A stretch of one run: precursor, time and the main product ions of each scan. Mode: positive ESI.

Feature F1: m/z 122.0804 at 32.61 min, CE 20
"Product m/z","Abundance"
"122.0974","999"

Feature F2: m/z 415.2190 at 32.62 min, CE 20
"Product m/z","Abundance"
"119.0862","999"

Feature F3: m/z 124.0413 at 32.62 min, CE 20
"Product m/z","Abundance"
"84.0433","787"
"122.0965","999"

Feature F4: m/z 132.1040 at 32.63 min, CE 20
"Product m/z","Abundance"
"86.0970","999"

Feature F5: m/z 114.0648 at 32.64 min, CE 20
"Product m/z","Abundance"
"70.0650","872"
"114.0666","999"

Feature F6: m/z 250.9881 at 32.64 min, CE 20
"Product m/z","Abundance"
"196.9656","660"
"223.9763","999"
"241.9873","814"
"250.9857","441"

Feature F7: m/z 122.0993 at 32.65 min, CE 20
"Product m/z","Abundance"
"122.0965","999"

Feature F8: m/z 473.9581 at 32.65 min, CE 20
"Product m/z","Abundance"
"473.9586","999"

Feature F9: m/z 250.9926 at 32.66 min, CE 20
"Product m/z","Abundance"
"196.9657","481"
"223.9763","999"
"241.9870","810"

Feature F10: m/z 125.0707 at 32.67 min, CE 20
"Product m/z","Abundance"
"125.0708","999"

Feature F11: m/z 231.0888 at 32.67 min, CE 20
"Product m/z","Abundance"
"89.0387","999"
"185.0827","616"
"231.0851","383"

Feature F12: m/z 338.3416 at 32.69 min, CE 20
"Product m/z","Abundance"
"90.0553","816"
"338.3375","999"

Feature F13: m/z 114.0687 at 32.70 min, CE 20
"Product m/z","Abundance"
"70.0652","999"
"114.0660","876"

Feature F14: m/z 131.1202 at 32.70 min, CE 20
"Product m/z","Abundance"
"86.0961","999"

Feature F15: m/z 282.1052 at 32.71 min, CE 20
"Product m/z","Abundance"
"73.0277","999"

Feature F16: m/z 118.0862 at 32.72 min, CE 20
"Product m/z","Abundance"
"72.0809","999"

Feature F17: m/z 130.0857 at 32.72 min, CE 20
"Product m/z","Abundance"
"86.0966","999"

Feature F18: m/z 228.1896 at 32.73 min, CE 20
"Product m/z","Abundance"
"67.0538","418"
"81.0700","651"
"83.0854","546"
"95.0853","999"
"185.0827","607"

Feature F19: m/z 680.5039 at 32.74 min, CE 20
"Product m/z","Abundance"
"607.3906","224"
"608.3927","130"
"663.4536","999"
"664.4564","621"
"665.4585","158"

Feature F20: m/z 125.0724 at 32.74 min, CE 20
"Product m/z","Abundance"
"125.0716","999"

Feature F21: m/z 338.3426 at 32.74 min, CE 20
"Product m/z","Abundance"
"90.0541","999"

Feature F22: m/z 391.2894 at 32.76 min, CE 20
"Product m/z","Abundance"
"149.0224","999"

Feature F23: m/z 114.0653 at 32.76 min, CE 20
"Product m/z","Abundance"
"70.0645","628"
"114.0668","999"

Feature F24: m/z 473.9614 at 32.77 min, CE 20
"Product m/z","Abundance"
"464.9584","883"
"473.9565","999"

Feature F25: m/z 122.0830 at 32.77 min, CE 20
"Product m/z","Abundance"
"122.0969","999"

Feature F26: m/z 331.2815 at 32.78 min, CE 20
"Product m/z","Abundance"
"91.0543","999"
"149.0224","393"

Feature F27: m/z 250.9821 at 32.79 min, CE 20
"Product m/z","Abundance"
"196.9660","525"
"223.9759","999"
"241.9871","810"

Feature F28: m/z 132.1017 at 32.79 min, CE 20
"Product m/z","Abundance"
"86.0967","999"

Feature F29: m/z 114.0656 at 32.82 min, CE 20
"Product m/z","Abundance"
"70.0656","999"
"114.0661","778"

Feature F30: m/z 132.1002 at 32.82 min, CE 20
"Product m/z","Abundance"
"86.0960","999"

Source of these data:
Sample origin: Homo sapiens
MS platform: Bruker Impact II QqTOF
This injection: method: HILIC; SeQuant ZIC-pHILIC Column; Bruker Impact II QqTOF; material: serum; clinical group: decompensated NAFLD-related cirrhosis; chromatography: HILIC; SeQuant ZIC-pHILIC Column
Dataset: Cirrhosis-related metabolomics study
